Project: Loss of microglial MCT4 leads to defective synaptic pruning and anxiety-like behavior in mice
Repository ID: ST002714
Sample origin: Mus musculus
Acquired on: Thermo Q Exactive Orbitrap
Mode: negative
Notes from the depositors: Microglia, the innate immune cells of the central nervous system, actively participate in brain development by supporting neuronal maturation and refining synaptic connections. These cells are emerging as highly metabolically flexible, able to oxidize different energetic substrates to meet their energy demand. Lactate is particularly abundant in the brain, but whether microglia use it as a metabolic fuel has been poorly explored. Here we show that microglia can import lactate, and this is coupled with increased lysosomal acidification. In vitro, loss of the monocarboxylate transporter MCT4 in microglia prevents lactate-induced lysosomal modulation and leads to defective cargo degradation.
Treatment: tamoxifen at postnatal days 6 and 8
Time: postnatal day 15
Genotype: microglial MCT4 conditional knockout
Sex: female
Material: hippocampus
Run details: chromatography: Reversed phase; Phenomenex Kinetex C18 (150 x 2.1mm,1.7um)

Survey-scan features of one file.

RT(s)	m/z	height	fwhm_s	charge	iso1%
5	155.000	2.6e5	12	-	-
6	94.979	1.2e6	3	-	-
9	116.927	9.3e5	9	1	12
9	141.016	2.4e5	8	-	-
9	127.000	2.0e5	16	-	-
14	94.979	1.2e6	4	-	-
15	94.979	1.0e6	3	-	-
16	115.050	1.2e5	4	-	-
17	83.024	4.6e5	3	-	-
18	83.023	6.1e5	3	-	-
18	115.050	1.1e5	2	-	-
19	116.927	9.9e5	8	-	-
19	155.000	2.6e5	14	-	-
19	112.984	2.0e5	7	-	-
20	141.016	2.4e5	8	-	-
20	115.050	1.2e5	23	-	-
20	98.023	1.1e5	6	-	-
24	94.979	1.1e6	10	-	-
24	75.007	1.1e5	3	-	-
26	116.927	9.5e5	12	-	-
26	141.016	2.2e5	7	-	-
26	127.000	1.7e5	6	-	-
30	202.986	2.4e5	8	-	-
30	325.065	2.3e5	2	1	12
30	155.000	2.1e5	4	-	-
30	188.971	1.9e5	7	-	-
30	127.000	1.6e5	3	-	-
30	98.023	1.1e5	14	-	-
30	174.955	1.1e5	14	-	-
31	303.083	3.5e6	2	1	12
31	285.072	7.5e5	2	1	11
31	320.062	4.4e5	3	1	10
31	151.037	3.7e5	2	2	11
31	217.002	2.4e5	9	-	-
31	141.016	2.2e5	3	-	-
31	302.052	1.2e5	2	1	12
31	403.008	1.1e5	2	-	-
31	159.526	1.1e5	2	-	-
31	83.023	6.0e5	8	-	-
31	196.022	3.9e5	2	-	-
31	304.060	3.9e5	2	-	-
32	565.047	9.8e5	2	1	20
32	273.966	8.8e5	2	-	-
32	96.959	5.6e5	1	-	-
32	371.070	4.0e5	2	1	14
32	305.044	3.5e5	1	1	8
32	275.088	1.4e5	2	1	11
32	257.993	1.3e5	2	-	-
32	272.008	1.1e5	2	-	-
32	613.139	1.1e5	2	1	29
32	173.008	1.1e5	5	1	18
32	174.039	5.8e7	2	1	7
32	130.049	3.5e6	2	1	5
32	302.533	1.2e6	2	2	20
32	606.073	9.9e5	2	1	20
32	354.061	9.2e5	2	1	9
32	147.029	8.9e5	3	1	6
32	115.002	6.3e5	3	1	4
32	282.020	3.7e5	2	2	18
32	188.055	3.5e5	2	1	9
32	156.029	3.5e5	2	1	9
32	114.018	3.2e5	2	1	5
32	175.037	2.1e5	2	-	-
32	129.018	1.9e5	4	-	-
32	261.072	1.2e5	2	-	-
32	133.013	4.4e6	3	1	4
32	117.018	3.0e6	2	1	5
32	558.063	7.4e5	2	1	17
32	434.070	2.7e5	1	1	14
32	73.028	2.3e5	3	-	-
32	404.059	2.2e5	2	-	-
32	344.038	1.1e5	1	-	-
33	259.022	3.0e6	2	1	7
33	338.066	5.0e5	5	1	11
33	161.044	5.0e5	2	1	7
33	168.990	3.4e5	3	-	-
33	289.033	2.9e5	2	1	10
33	426.022	1.7e5	3	-	-
33	611.144	1.7e5	4	-	-
33	293.999	1.6e5	2	-	-
33	300.048	1.5e5	3	-	-
33	498.076	1.4e5	1	-	-
33	319.043	1.3e5	2	-	-
33	176.526	1.1e5	3	-	-
33	146.044	1.1e7	1	-	-
33	323.028	2.7e6	2	1	9
33	229.011	2.5e6	2	1	5
33	322.044	7.4e5	2	1	13
33	196.894	5.3e5	2	-	-
33	305.068	5.1e5	4	2	22
33	110.984	4.9e5	2	-	-
33	272.017	4.0e5	2	-	-
33	174.946	3.2e5	2	-	-
33	171.005	2.5e5	2	-	-
33	420.021	2.2e5	2	-	-
33	401.060	1.8e5	2	-	-
33	522.087	1.8e5	1	-	-
33	96.968	2.7e7	1	1	0
33	421.005	8.5e5	2	1	12
33	356.999	5.4e5	2	1	9
33	326.988	4.7e5	2	-	-
33	216.927	2.0e5	2	-	-
33	266.967	1.1e5	2	-	-
34	347.039	9.2e6	2	1	11
34	194.945	5.7e6	2	-	-
34	445.016	3.1e6	2	1	10
34	176.935	2.9e6	2	-	-
34	362.050	2.0e6	2	1	10
34	292.923	1.1e6	2	-	-
34	173.015	8.6e5	2	2	13
34	542.993	4.8e5	2	-	-
34	460.027	3.2e5	2	-	-
34	695.086	2.7e5	2	-	-
34	267.073	2.1e5	2	-	-
34	390.900	2.0e5	1	-	-
34	158.924	2.0e5	2	-	-
34	314.905	1.8e5	2	-	-
34	266.004	1.8e5	2	-	-
34	180.520	1.6e5	2	-	-
34	412.882	1.2e5	1	-	-
34	710.097	1.1e5	2	-	-
34	146.044	6.8e7	2	1	6
34	96.968	3.0e7	2	1	0
34	132.029	2.0e7	2	1	4
34	128.034	8.4e6	2	1	5
34	244.022	2.3e6	2	1	5
34	102.054	1.5e6	2	1	7
34	191.019	1.3e6	4	1	7
34	132.945	1.0e6	2	-	-
34	273.038	7.4e5	2	1	7
34	230.006	6.5e5	2	-	-
34	445.052	6.3e5	2	1	10
34	88.039	5.8e5	2	-	-
34	160.060	3.4e5	2	-	-
34	494.092	2.4e5	2	1	22
34	406.075	2.3e5	2	-	-
34	275.125	2.0e5	2	1	16
34	167.996	1.5e5	2	-	-
34	239.034	1.3e5	2	-	-
34	241.011	1.3e5	2	-	-
34	211.000	1.1e5	3	-	-
34	333.059	1.1e5	2	-	-
34	134.893	5.4e6	2	-	-
34	78.957	5.2e6	2	-	-
34	308.098	1.7e6	2	1	12
34	136.890	1.7e6	2	-	-
34	124.990	1.6e6	2	-	-
34	102.054	1.4e6	2	1	7
34	135.028	8.7e5	4	1	4
34	135.893	5.3e5	2	1	8
34	132.899	2.7e5	2	-	-
34	245.043	2.4e5	2	-	-
34	147.042	2.4e5	2	-	-
34	488.058	1.9e5	2	-	-
34	204.004	1.4e5	2	-	-
34	335.965	1.0e5	2	-	-
35	89.023	5.0e7	2	1	3
35	140.010	6.7e6	2	-	-
35	175.024	3.3e6	1	1	6
35	237.988	1.2e6	2	1	3
35	404.053	9.8e5	2	1	9
35	168.042	8.0e5	3	-	-
35	119.033	3.1e5	2	-	-
35	287.065	2.9e5	2	1	18
35	218.035	2.8e5	2	-	-
35	280.035	2.2e5	4	-	-
35	272.089	2.0e5	2	-	-
35	228.063	1.9e5	4	-	-
35	654.121	1.4e5	2	1	29
35	101.023	1.4e5	2	-	-
35	220.032	1.2e5	1	-	-
35	187.071	1.2e5	2	-	-
35	329.111	1.2e5	2	-	-
35	279.566	1.1e5	2	-	-
35	175.987	1.1e5	2	-	-
35	306.076	1.2e7	2	1	10
35	346.055	7.1e6	2	1	10
35	103.038	1.4e6	3	1	4
35	87.007	1.1e6	2	1	3
35	444.032	9.8e5	2	1	12
35	242.079	4.5e5	3	-	-
35	487.074	2.7e5	2	1	13
35	653.139	2.7e5	2	-	-
35	281.031	2.6e5	3	-	-
35	447.095	1.5e5	2	-	-
35	493.108	1.4e5	1	-	-
35	693.118	1.3e5	1	-	-
35	166.017	3.6e5	3	1	6
35	323.077	1.0e5	3	-	-
36	100.998	1.7e5	2	-	-
37	90.970	2.1e5	2	-	-
37	132.980	1.5e5	2	-	-
37	286.981	1.4e5	2	-	-
37	168.027	1.1e5	2	-	-
38	189.003	1.6e6	1	1	6
38	117.018	8.4e5	2	1	4
38	379.015	6.7e5	1	1	12
38	662.101	6.3e5	1	-	-
38	71.012	5.7e5	1	-	-
38	161.008	4.8e5	1	-	-
38	221.059	3.1e5	1	-	-
38	288.929	2.6e5	2	-	-
38	174.991	1.7e5	2	-	-
38	99.007	1.5e5	2	-	-
38	202.986	1.3e5	2	-	-
38	214.048	9.4e5	2	1	5
38	271.004	6.6e5	2	-	-
38	314.018	5.8e5	1	-	-
38	431.091	1.4e5	2	-	-
38	472.054	1.2e5	2	-	-
38	471.070	1.1e5	2	-	-
38	181.028	1.0e5	1	-	-
38	179.055	9.6e6	2	1	6
38	161.044	5.2e5	2	1	5
38	221.983	4.1e5	4	-	-
38	100.998	1.9e5	2	-	-
38	131.045	1.7e5	3	-	-
38	215.032	1.7e5	2	-	-
39	124.006	1.7e8	2	1	0
39	145.060	1.6e7	1	1	5
39	249.021	9.3e6	2	1	4
39	239.077	4.0e6	2	1	9
39	125.009	3.9e6	2	-	-
39	499.051	3.0e6	1	1	10
39	102.054	2.2e6	2	1	4
39	104.034	2.1e6	2	1	3
39	79.956	1.9e6	2	-	-
39	624.065	1.4e6	1	1	15
39	125.005	1.3e6	2	-	-
39	225.061	1.3e6	2	1	7
39	749.080	1.1e6	1	1	22
39	874.095	7.7e5	1	1	32
39	125.003	5.6e5	2	-	-
39	304.070	4.9e5	2	1	11
39	106.979	1.9e5	1	-	-
39	722.042	1.1e5	1	-	-
39	127.050	1.1e6	2	1	5
39	74.023	8.8e5	2	1	3
39	118.049	5.9e5	2	-	-
39	270.076	4.6e5	2	-	-
39	374.036	3.3e5	2	-	-
39	381.110	2.5e5	2	1	15
39	316.116	2.1e5	2	-	-
39	223.932	1.4e5	2	-	-
39	302.101	1.3e5	1	-	-
39	131.081	1.2e5	2	-	-
39	117.054	1.1e5	2	-	-
39	146.058	1.0e5	2	-	-
39	88.039	7.0e6	1	1	10
39	218.103	2.1e6	2	1	9
39	630.120	4.6e5	1	-	-
39	343.117	2.4e5	1	-	-
39	181.071	2.2e5	2	-	-
39	755.134	2.1e5	1	-	-
40	505.105	5.8e5	2	-	-
40	636.175	4.3e5	1	1	19
40	310.125	3.8e5	1	1	11
40	364.091	3.1e5	2	1	11
40	380.091	2.0e5	1	-	-
40	767.245	1.2e5	1	1	28
40	88.039	2.0e7	2	1	3
40	130.061	1.3e7	2	1	4
40	511.160	9.1e5	1	1	14
40	261.131	7.6e5	1	1	9
40	386.146	6.8e5	1	1	10
40	255.076	4.6e5	1	-	-
40	392.201	3.5e5	1	-	-
40	779.354	2.8e5	1	-	-
40	112.050	2.2e5	1	-	-
40	517.215	1.5e5	1	-	-
40	181.050	1.4e5	1	-	-
40	131.058	1.4e5	1	-	-
40	642.230	1.2e5	1	-	-
40	166.028	1.1e5	1	-	-
40	654.339	1.1e5	1	-	-
40	154.061	1.1e6	4	1	5
40	114.055	6.1e5	1	-	-
40	157.035	5.6e5	1	-	-
40	83.023	5.2e5	4	-	-
40	75.007	3.0e5	5	-	-
40	277.058	2.4e5	3	-	-
40	283.113	1.6e5	2	-	-
40	99.018	1.1e5	21	-	-
40	228.038	1.1e5	2	-	-
41	163.060	1.9e5	1	-	-
41	225.099	1.9e5	2	-	-
41	223.082	1.1e5	2	-	-
41	111.007	2.4e5	1	-	-
41	239.114	1.4e5	2	-	-
42	83.012	1.8e5	2	-	-
42	135.030	4.0e6	1	1	5
42	267.073	3.9e6	2	1	10
42	129.018	3.2e6	2	1	5
42	99.007	2.7e6	1	1	4
42	173.008	2.6e6	2	1	6
42	111.007	1.9e6	2	1	5
42	112.987	1.6e6	2	1	3
42	243.062	1.5e6	2	1	10
42	142.997	1.4e6	2	1	5
42	71.012	1.2e6	2	1	3
42	226.996	1.2e6	2	1	6
42	180.065	1.1e6	1	-	-
42	316.034	9.1e5	2	1	9
42	191.019	8.2e5	2	1	6
42	233.030	7.1e5	2	1	7
42	85.028	6.0e5	2	1	3
42	304.078	5.6e5	2	1	11
42	116.070	5.1e5	2	-	-
42	145.013	5.1e5	2	1	7
42	347.025	4.2e5	2	1	14
42	148.042	3.7e5	1	-	-
42	151.025	3.7e5	2	-	-
42	242.078	3.7e5	2	1	10
42	111.018	3.6e5	2	-	-
42	270.986	3.6e5	2	1	5
42	121.028	3.5e5	2	-	-
42	219.014	3.5e5	2	1	5
42	147.029	2.9e5	4	-	-
42	365.036	2.8e5	2	1	12
42	101.023	2.0e5	4	-	-
42	322.089	2.0e5	2	-	-
42	392.088	2.0e5	1	-	-
42	383.046	1.9e5	2	-	-
42	288.996	1.5e5	2	-	-
42	237.025	1.5e5	2	-	-
42	368.076	1.3e5	1	-	-
42	290.945	1.2e5	3	1	18
42	130.086	8.6e5	2	1	6
42	78.957	4.6e5	3	-	-
42	75.007	3.6e5	3	-	-
42	205.034	2.0e5	2	-	-
43	96.968	1.8e6	3	-	-
43	161.099	1.9e5	6	1	8
43	94.979	5.5e5	8	-	-
43	90.970	2.6e5	3	-	-
43	132.981	1.8e5	3	-	-
44	152.043	1.7e5	5	-	-
44	174.991	1.6e5	5	-	-
44	104.986	1.3e5	2	-	-
45	204.913	5.3e5	2	-	-
45	162.959	4.6e5	2	-	-
45	178.933	4.5e5	2	-	-
45	244.905	4.3e5	2	-	-
45	100.984	4.2e5	3	-	-
45	188.938	2.6e5	2	-	-
45	204.970	2.1e5	3	-	-
45	228.931	1.9e5	2	-	-
45	182.930	1.8e5	2	-	-
45	122.966	1.6e5	2	-	-
45	310.877	1.5e5	2	-	-
45	138.940	1.4e5	1	-	-
45	166.956	1.2e5	2	-	-
45	164.977	1.2e5	2	-	-
45	141.016	5.3e6	2	-	-
45	145.097	6.3e5	4	1	5
45	160.948	5.0e5	2	-	-
45	220.887	4.8e5	2	-	-
45	260.880	3.3e5	2	-	-
45	220.944	3.0e5	2	-	-
45	144.974	2.3e5	2	-	-
45	206.928	2.3e5	2	-	-
45	180.951	2.1e5	2	-	-
45	326.851	1.8e5	2	-	-
45	236.861	1.5e5	2	-	-
45	190.954	1.4e5	3	-	-
45	302.890	1.3e5	2	-	-
45	286.916	1.2e5	2	-	-
46	156.990	2.0e6	1	-	-
46	84.989	5.6e5	4	-	-
46	113.021	3.4e5	3	-	-
46	248.939	2.3e5	3	-	-
46	166.993	1.8e5	4	-	-
46	128.995	1.5e5	5	-	-
46	288.875	1.2e5	3	-	-
46	232.965	1.2e5	3	-	-
46	128.979	2.3e5	5	-	-
46	246.981	1.1e5	4	-	-
46	262.955	2.8e5	4	1	6
47	181.008	3.0e5	4	1	5
47	346.916	1.2e5	4	-	-
47	305.023	1.1e5	2	-	-
47	360.990	1.1e5	2	-	-
47	141.016	1.1e7	2	1	4
47	156.990	6.3e6	3	1	4
47	127.000	5.1e6	3	1	3
47	142.974	2.4e6	4	1	3
47	99.005	1.4e6	5	-	-
47	112.984	1.0e6	4	-	-
47	114.979	8.2e5	6	1	2
47	158.969	5.8e5	5	1	3
47	223.019	4.2e5	2	1	5
47	238.993	3.8e5	3	1	8
47	336.971	3.4e5	3	1	8
47	196.983	3.2e5	4	1	5
47	320.997	3.1e5	2	1	10
47	278.929	2.9e5	4	1	5
47	294.960	2.1e5	3	-	-
47	209.004	2.0e5	2	-	-
47	322.955	1.9e5	3	1	7
47	224.978	1.9e5	3	-	-
